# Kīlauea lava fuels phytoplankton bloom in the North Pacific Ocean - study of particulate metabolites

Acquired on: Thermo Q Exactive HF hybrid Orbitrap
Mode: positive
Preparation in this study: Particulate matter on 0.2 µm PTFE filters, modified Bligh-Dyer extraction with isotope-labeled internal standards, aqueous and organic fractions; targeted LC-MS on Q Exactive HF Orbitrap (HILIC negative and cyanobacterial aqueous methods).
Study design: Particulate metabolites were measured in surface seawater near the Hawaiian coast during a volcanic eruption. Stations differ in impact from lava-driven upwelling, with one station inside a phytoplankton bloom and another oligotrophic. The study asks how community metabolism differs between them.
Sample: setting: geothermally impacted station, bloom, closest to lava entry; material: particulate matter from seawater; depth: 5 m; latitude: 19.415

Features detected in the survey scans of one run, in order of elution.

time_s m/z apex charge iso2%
54 248.0381 1.2e5 - -
54 222.0317 1.2e5 - -
54 273.1446 1.1e5 - -
54 220.9976 1.1e5 - -
54 304.9222 1.1e5 - -
54 231.0265 1.0e5 - -
54 157.0537 9.4e4 - -
54 133.5412 8.9e4 - -
54 97.0289 8.8e4 - -
54 321.9820 8.8e4 - -
54 222.6558 8.6e4 - -
54 161.0059 7.4e4 - -
54 327.9864 7.1e4 - -
54 162.9978 7.3e5 - -
54 184.9798 5.7e5 - -
54 247.1290 4.9e5 - -
54 198.0075 4.7e5 - -
54 223.0564 4.4e5 - -
54 288.1919 4.1e5 - -
54 182.0299 4.0e5 - -
54 200.0405 4.0e5 - -
54 243.0592 3.6e5 - -
54 228.0353 3.4e5 - -
54 287.1113 2.9e5 - -
54 233.1497 2.5e5 - -
54 222.1126 2.4e5 - -
54 187.0088 2.3e5 - -
54 205.0194 2.3e5 - -
54 220.0431 1.8e5 - -
54 246.0109 1.8e5 - -
54 242.9385 1.7e5 - -
54 186.0986 1.7e5 - -
54 147.5943 1.6e5 - -
54 246.1450 1.5e5 - -
54 239.9888 1.5e5 - -
54 304.9291 1.4e5 - -
54 143.0692 1.2e5 - -
54 270.1813 1.2e5 - -
54 177.0509 1.2e5 - -
54 228.9934 1.2e5 - -
54 273.1559 1.1e5 - -
54 107.0859 1.1e5 - -
54 284.0225 1.0e5 - -
54 197.0272 1.0e5 - -
54 282.9276 1.0e5 - -
54 208.0647 1.0e5 - -
54 174.9914 1.0e5 - -
54 211.0421 9.9e4 - -
54 195.1291 9.9e4 - -
54 354.9471 9.4e4 - -
54 114.0553 7.6e4 - -
55 196.1544 9.0e5 - -
55 153.0408 9.0e5 - -
55 190.0126 8.8e5 - -
55 168.1231 7.3e5 - -
55 303.1062 3.8e5 - -
55 197.1147 2.8e5 - -
55 260.1606 2.8e5 - -
55 175.0357 2.4e5 - -
55 110.0353 2.2e5 - -
55 236.0092 1.9e5 - -
55 227.1391 1.6e5 - -
55 108.0812 1.4e5 - -
55 152.5419 1.1e5 - -
55 209.1264 9.2e4 - -
55 251.0294 8.9e4 - -
55 269.1108 8.1e4 - -
55 216.0179 7.9e4 - -
55 98.0605 7.5e4 - -
55 135.0302 4.8e5 - -
55 184.0969 4.2e5 - -
55 113.0349 3.3e5 - -
55 220.0316 2.2e5 - -
55 212.1394 2.0e5 - -
55 267.9614 1.3e5 - -
55 224.0779 1.2e5 - -
55 195.1129 1.1e5 - -
55 125.0446 9.0e4 - -
55 200.1212 8.9e4 - -
55 213.0774 8.3e4 - -
55 304.1506 7.7e4 - -
55 126.0414 7.4e4 - -
55 241.1547 7.5e5 1 -
55 120.0238 5.3e5 - -
55 288.2031 3.1e5 - -
55 187.0578 3.0e5 - -
55 128.0708 1.6e5 - -
55 172.1696 1.3e5 - -
55 111.0444 1.1e5 - -
55 204.9950 8.7e4 - -
55 121.1014 6.5e4 - -
55 255.9874 6.4e4 - -
56 190.0711 7.1e5 - -
56 234.0350 2.8e5 - -
56 157.0859 1.2e5 - -
56 172.0604 1.1e5 - -
56 258.8179 8.5e4 - -
56 280.6739 8.2e4 - -
56 336.8595 6.5e4 - -
56 233.0996 9.2e5 1 -
